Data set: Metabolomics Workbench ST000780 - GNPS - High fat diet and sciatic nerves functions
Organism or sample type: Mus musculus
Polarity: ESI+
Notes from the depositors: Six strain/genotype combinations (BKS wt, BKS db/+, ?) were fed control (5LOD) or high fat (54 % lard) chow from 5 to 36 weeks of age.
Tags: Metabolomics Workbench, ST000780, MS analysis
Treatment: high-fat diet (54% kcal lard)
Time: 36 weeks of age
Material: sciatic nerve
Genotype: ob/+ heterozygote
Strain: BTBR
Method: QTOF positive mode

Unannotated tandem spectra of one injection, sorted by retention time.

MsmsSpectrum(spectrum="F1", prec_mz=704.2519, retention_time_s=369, moz=np.array([184.074, 185.077, 686.562]), h=np.array([100, 12, 3]))

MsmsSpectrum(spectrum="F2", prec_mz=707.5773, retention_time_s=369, moz=np.array([125.001, 184.074, 185.077, 705.271]), h=np.array([6, 100, 37, 8]))

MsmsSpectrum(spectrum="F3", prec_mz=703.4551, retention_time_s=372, moz=np.array([184.074, 577.519, 685.564, 703.453]), h=np.array([100, 3, 6, 17]))

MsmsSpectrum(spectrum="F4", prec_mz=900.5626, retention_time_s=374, moz=np.array([184.074, 706.537, 900.564]), h=np.array([13, 100, 30]))

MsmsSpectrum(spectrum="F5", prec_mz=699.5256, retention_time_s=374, moz=np.array([119.086, 120.089, 548.403, 682.474]), h=np.array([21, 6, 5, 100]))

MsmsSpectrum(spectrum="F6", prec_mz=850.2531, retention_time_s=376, moz=np.array([223.067, 266.998, 281.052, 341.018, 355.070, 371.101, 415.032, 429.088, 445.120, 503.106, 519.139, 790.516, 815.212, 850.252]), h=np.array([3, 4, 10, 12, 39, 31, 3, 15, 18, 4, 4, 3, 14, 100]))

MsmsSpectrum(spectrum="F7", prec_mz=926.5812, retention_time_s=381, moz=np.array([184.074, 732.550, 926.580]), h=np.array([11, 100, 22]))

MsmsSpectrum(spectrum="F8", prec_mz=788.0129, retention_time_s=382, moz=np.array([184.073, 603.533, 623.493, 729.606]), h=np.array([29, 100, 20, 6]))

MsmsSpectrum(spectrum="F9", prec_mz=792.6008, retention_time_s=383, moz=np.array([605.548, 606.552, 607.553, 734.553]), h=np.array([18, 26, 100, 4]))

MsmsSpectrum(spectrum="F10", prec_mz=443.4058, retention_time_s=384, moz=np.array([71.089, 85.103, 109.101, 123.116, 151.154, 351.359, 369.355, 425.365, 425.378, 425.400]), h=np.array([15, 5, 7, 4, 6, 34, 5, 8, 5, 100]))

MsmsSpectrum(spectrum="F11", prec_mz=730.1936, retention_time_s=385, moz=np.array([124.999, 184.074, 185.076, 308.299, 711.605, 712.587]), h=np.array([4, 100, 9, 4, 5, 8]))

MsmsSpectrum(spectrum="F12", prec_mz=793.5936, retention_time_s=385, moz=np.array([605.551, 606.554, 607.555, 608.559, 652.530]), h=np.array([4, 37, 31, 100, 10]))

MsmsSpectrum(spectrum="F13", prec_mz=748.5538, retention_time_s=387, moz=np.array([184.073, 203.179, 269.227, 290.283, 359.258, 361.274, 388.261, 484.283, 605.539, 607.508, 730.513]), h=np.array([8, 5, 4, 3, 3, 100, 63, 9, 7, 48, 4]))

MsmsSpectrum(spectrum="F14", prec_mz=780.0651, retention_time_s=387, moz=np.array([146.983, 184.074, 185.075, 575.506, 597.487, 605.548, 606.564, 721.475, 721.553, 733.552, 758.572, 759.571, 760.577, 760.630]), h=np.array([4, 73, 9, 14, 40, 5, 4, 44, 32, 6, 66, 100, 43, 4]))

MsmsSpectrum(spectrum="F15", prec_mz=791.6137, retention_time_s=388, moz=np.array([605.549, 606.551, 650.521, 733.556]), h=np.array([18, 100, 21, 4]))

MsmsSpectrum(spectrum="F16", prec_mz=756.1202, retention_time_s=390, moz=np.array([184.073, 313.275, 550.485, 558.523, 572.474, 576.536, 599.496, 601.525, 696.467, 732.560, 733.583, 738.578, 738.613, 754.546]), h=np.array([100, 32, 22, 17, 27, 40, 55, 20, 37, 19, 17, 52, 13, 24]))

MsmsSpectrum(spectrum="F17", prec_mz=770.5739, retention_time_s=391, moz=np.array([184.073, 313.273, 335.259, 573.487, 590.548, 591.495, 627.529, 628.523, 629.545, 752.606, 758.572, 759.570, 760.570, 770.565]), h=np.array([13, 3, 2, 2, 2, 3, 11, 3, 23, 3, 7, 5, 4, 100]))

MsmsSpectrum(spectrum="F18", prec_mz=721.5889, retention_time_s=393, moz=np.array([184.074, 185.077, 285.242, 286.246, 313.275, 314.277, 523.472, 524.474, 541.481, 542.482]), h=np.array([100, 18, 22, 16, 23, 24, 15, 72, 4, 19]))

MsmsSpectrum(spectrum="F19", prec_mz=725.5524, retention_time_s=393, moz=np.array([335.262, 337.275, 338.277, 339.290, 340.294, 386.244, 387.249, 388.262, 389.264, 461.281, 463.302, 583.509, 584.511, 707.525]), h=np.array([10, 48, 54, 94, 100, 49, 41, 23, 23, 6, 7, 6, 87, 11]))

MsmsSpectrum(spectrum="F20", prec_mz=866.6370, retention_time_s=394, moz=np.array([184.073, 681.580, 808.583]), h=np.array([11, 35, 100]))

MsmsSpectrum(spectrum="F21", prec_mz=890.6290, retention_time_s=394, moz=np.array([184.073, 548.537, 630.602, 648.628, 687.615, 705.563, 705.587, 791.575, 808.589, 810.681, 830.514, 832.581, 872.652, 890.638]), h=np.array([11, 14, 14, 44, 10, 16, 47, 11, 13, 37, 24, 100, 15, 92]))

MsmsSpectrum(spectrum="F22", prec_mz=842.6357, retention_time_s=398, moz=np.array([184.073, 657.579, 784.582, 842.631]), h=np.array([11, 10, 100, 25]))

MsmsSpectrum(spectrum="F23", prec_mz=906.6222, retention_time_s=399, moz=np.array([264.266, 603.533, 628.595, 646.610, 748.522, 759.562, 786.457, 808.662, 809.658, 826.675, 846.527, 888.610, 888.637, 906.629]), h=np.array([6, 8, 17, 22, 4, 5, 8, 100, 7, 25, 8, 7, 9, 20]))

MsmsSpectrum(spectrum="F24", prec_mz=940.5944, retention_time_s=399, moz=np.array([184.073, 746.568, 940.597]), h=np.array([11, 100, 27]))

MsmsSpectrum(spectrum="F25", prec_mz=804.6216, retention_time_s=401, moz=np.array([184.073, 605.547, 619.564, 746.567]), h=np.array([15, 3, 55, 100]))

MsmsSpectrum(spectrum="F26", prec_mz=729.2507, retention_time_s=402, moz=np.array([184.074, 264.270, 265.275, 282.276, 339.283, 547.524, 548.539, 549.532, 549.555, 566.556, 567.542, 711.585, 711.601, 727.261]), h=np.array([100, 41, 46, 10, 11, 8, 22, 36, 11, 24, 22, 29, 15, 9]))

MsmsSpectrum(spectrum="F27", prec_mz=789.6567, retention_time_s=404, moz=np.array([184.074, 604.537, 731.605]), h=np.array([30, 5, 100]))

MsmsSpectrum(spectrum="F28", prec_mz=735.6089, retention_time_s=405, moz=np.array([125.000, 184.073, 185.076, 733.206]), h=np.array([5, 100, 29, 6]))

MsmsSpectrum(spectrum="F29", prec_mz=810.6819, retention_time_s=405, moz=np.array([184.073, 264.269, 612.604, 630.615, 648.631, 792.666]), h=np.array([100, 19, 11, 32, 4, 85]))

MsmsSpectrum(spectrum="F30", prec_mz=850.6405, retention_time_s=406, moz=np.array([184.073, 792.586, 850.637]), h=np.array([14, 100, 18]))

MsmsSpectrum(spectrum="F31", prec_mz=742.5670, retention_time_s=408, moz=np.array([184.074, 601.517, 627.529, 734.569, 742.566]), h=np.array([23, 50, 2, 5, 100]))

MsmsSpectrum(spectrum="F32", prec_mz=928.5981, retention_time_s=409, moz=np.array([184.073, 734.566, 796.665, 814.682, 894.641, 928.592]), h=np.array([11, 100, 12, 6, 10, 23]))

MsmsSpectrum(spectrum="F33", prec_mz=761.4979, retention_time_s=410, moz=np.array([86.098, 125.000, 184.073, 184.851, 184.963, 185.076, 496.339, 497.342, 759.147]), h=np.array([4, 10, 100, 4, 7, 36, 4, 4, 17]))

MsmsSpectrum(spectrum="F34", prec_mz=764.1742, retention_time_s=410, moz=np.array([125.000, 184.073, 185.077, 186.078, 187.080, 760.574, 761.586]), h=np.array([5, 100, 47, 31, 4, 5, 13]))

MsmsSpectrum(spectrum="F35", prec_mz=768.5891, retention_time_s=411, moz=np.array([184.074, 627.534, 760.583, 768.581]), h=np.array([25, 61, 46, 100]))

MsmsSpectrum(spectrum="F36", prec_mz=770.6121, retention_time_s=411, moz=np.array([184.073, 185.076, 262.253, 560.537, 572.536, 590.546, 608.562, 629.542, 752.599, 760.584, 761.586, 762.588, 763.588, 770.602]), h=np.array([33, 6, 18, 7, 38, 41, 4, 14, 100, 32, 82, 75, 27, 76]))

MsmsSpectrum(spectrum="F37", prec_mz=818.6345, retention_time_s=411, moz=np.array([184.074, 633.580, 760.584, 818.623]), h=np.array([15, 13, 100, 23]))

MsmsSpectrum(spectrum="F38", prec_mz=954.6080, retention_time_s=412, moz=np.array([184.074, 760.583, 954.612]), h=np.array([10, 100, 24]))

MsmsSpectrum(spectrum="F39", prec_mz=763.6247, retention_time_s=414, moz=np.array([184.074, 185.076, 186.078, 187.080, 761.146]), h=np.array([100, 46, 34, 5, 6]))

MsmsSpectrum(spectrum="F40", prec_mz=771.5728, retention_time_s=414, moz=np.array([184.073, 262.252, 573.540, 590.551, 591.553, 599.498, 630.545, 723.488, 736.606, 753.603, 760.581, 761.586, 762.591, 763.593]), h=np.array([32, 8, 17, 5, 20, 11, 15, 15, 5, 62, 100, 8, 6, 5]))

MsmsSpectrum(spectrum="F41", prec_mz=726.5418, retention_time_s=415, moz=np.array([265.253, 290.284, 303.269, 308.295, 337.274, 339.289, 388.261, 390.277, 462.298, 585.522, 708.531, 724.212, 726.539]), h=np.array([5, 5, 3, 5, 31, 100, 84, 16, 19, 65, 8, 4, 59]))

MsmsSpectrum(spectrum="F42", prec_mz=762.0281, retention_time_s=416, moz=np.array([125.000, 184.074, 185.077, 759.145]), h=np.array([6, 100, 25, 4]))

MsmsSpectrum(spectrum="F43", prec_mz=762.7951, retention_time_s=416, moz=np.array([125.000, 184.074, 185.076, 186.078, 385.274, 760.144]), h=np.array([7, 100, 54, 28, 6, 11]))

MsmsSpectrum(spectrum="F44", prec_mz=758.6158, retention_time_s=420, moz=np.array([184.074, 185.077, 250.254, 264.269, 548.543, 560.540, 562.555, 578.550, 596.563, 740.604]), h=np.array([79, 5, 5, 14, 7, 35, 4, 39, 3, 100]))

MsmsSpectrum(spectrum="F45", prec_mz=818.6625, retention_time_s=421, moz=np.array([184.074, 633.580, 677.549, 760.583]), h=np.array([14, 82, 13, 100]))

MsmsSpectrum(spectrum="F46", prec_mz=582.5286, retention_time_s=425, moz=np.array([263.240, 283.227, 285.244, 311.259, 337.276, 339.291, 547.473, 565.480]), h=np.array([4, 4, 48, 38, 50, 4, 100, 8]))

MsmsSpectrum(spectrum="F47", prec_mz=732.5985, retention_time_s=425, moz=np.array([184.074, 185.077, 311.259, 313.275, 535.507, 550.556, 551.560, 552.559, 553.517, 568.564, 569.572, 570.574, 591.534, 732.591]), h=np.array([35, 2, 3, 6, 14, 1, 3, 8, 9, 2, 3, 10, 15, 100]))

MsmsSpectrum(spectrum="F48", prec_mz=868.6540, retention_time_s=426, moz=np.array([184.074, 683.597, 810.599]), h=np.array([11, 22, 100]))

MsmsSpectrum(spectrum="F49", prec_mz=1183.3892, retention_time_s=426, moz=np.array([289.153, 685.611, 760.589, 937.116, 993.646, 1087.327, 1120.364, 1120.692, 1123.725, 1139.703, 1173.261, 1173.762, 1177.707, 1183.385]), h=np.array([9, 13, 11, 12, 15, 10, 32, 29, 9, 12, 12, 12, 11, 100]))

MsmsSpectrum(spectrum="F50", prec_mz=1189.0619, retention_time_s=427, moz=np.array([289.154, 760.584, 937.110, 1050.194, 1120.362, 1120.697, 1123.731, 1173.253, 1177.710, 1178.045, 1183.385, 1183.720, 1184.058, 1189.075]), h=np.array([7, 9, 9, 8, 27, 30, 8, 8, 10, 7, 85, 100, 9, 8]))

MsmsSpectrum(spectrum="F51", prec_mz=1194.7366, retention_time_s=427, moz=np.array([289.153, 937.107, 1087.339, 1087.675, 1120.361, 1120.693, 1173.257, 1177.711, 1178.045, 1183.386, 1183.720, 1184.058, 1189.062, 1189.394]), h=np.array([10, 9, 8, 9, 34, 40, 11, 11, 10, 100, 93, 9, 11, 11]))

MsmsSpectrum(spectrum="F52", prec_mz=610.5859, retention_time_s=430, moz=np.array([59.064, 264.270, 311.261, 312.262, 313.265, 337.272, 338.280, 339.279, 534.522, 574.554, 575.492, 592.564, 593.506, 610.586]), h=np.array([39, 8, 3, 6, 3, 3, 5, 5, 7, 2, 17, 9, 5, 100]))

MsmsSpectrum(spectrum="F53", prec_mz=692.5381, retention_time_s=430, moz=np.array([100.111, 184.073, 265.254, 577.518, 675.469]), h=np.array([3, 35, 3, 100, 5]))

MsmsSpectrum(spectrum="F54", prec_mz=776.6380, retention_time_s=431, moz=np.array([184.074, 185.077, 313.276, 314.278, 340.294, 385.275, 387.290, 392.292, 578.523, 579.524, 597.539, 635.539, 718.574, 758.633]), h=np.array([77, 20, 15, 15, 17, 100, 13, 48, 16, 50, 15, 33, 17, 17]))

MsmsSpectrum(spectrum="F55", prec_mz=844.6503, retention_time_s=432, moz=np.array([184.074, 659.596, 786.600]), h=np.array([13, 57, 100]))

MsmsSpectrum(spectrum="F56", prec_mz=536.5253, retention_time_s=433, moz=np.array([252.269, 253.270, 264.268, 265.272, 266.274, 281.052, 282.280, 283.279, 284.279, 503.102, 506.522, 518.522, 519.122, 536.530]), h=np.array([5, 4, 18, 33, 17, 3, 2, 4, 5, 2, 4, 12, 4, 100]))

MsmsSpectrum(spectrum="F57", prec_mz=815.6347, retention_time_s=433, moz=np.array([59.063, 184.073, 264.267, 588.580, 600.574, 618.580, 636.587, 653.661, 755.447, 755.475, 780.634, 797.704, 798.644, 815.630]), h=np.array([2, 10, 4, 3, 13, 15, 3, 1, 2, 5, 43, 2, 25, 100]))

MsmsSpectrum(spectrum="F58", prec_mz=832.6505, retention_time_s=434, moz=np.array([184.074, 647.595, 774.598]), h=np.array([13, 52, 100]))

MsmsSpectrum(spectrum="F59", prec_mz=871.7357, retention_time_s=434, moz=np.array([184.073, 264.269, 453.308, 562.555, 574.556, 592.565, 610.580, 685.612, 686.612, 754.615, 772.630, 811.571, 813.615, 871.723]), h=np.array([4, 8, 3, 4, 25, 34, 4, 6, 66, 100, 21, 3, 20, 81]))

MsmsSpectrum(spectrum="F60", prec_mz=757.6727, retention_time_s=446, moz=np.array([264.269, 265.273, 282.279, 547.561, 558.558, 559.563, 561.577, 576.570, 577.573, 595.584, 739.623]), h=np.array([24, 19, 3, 3, 4, 19, 4, 12, 57, 8, 100]))
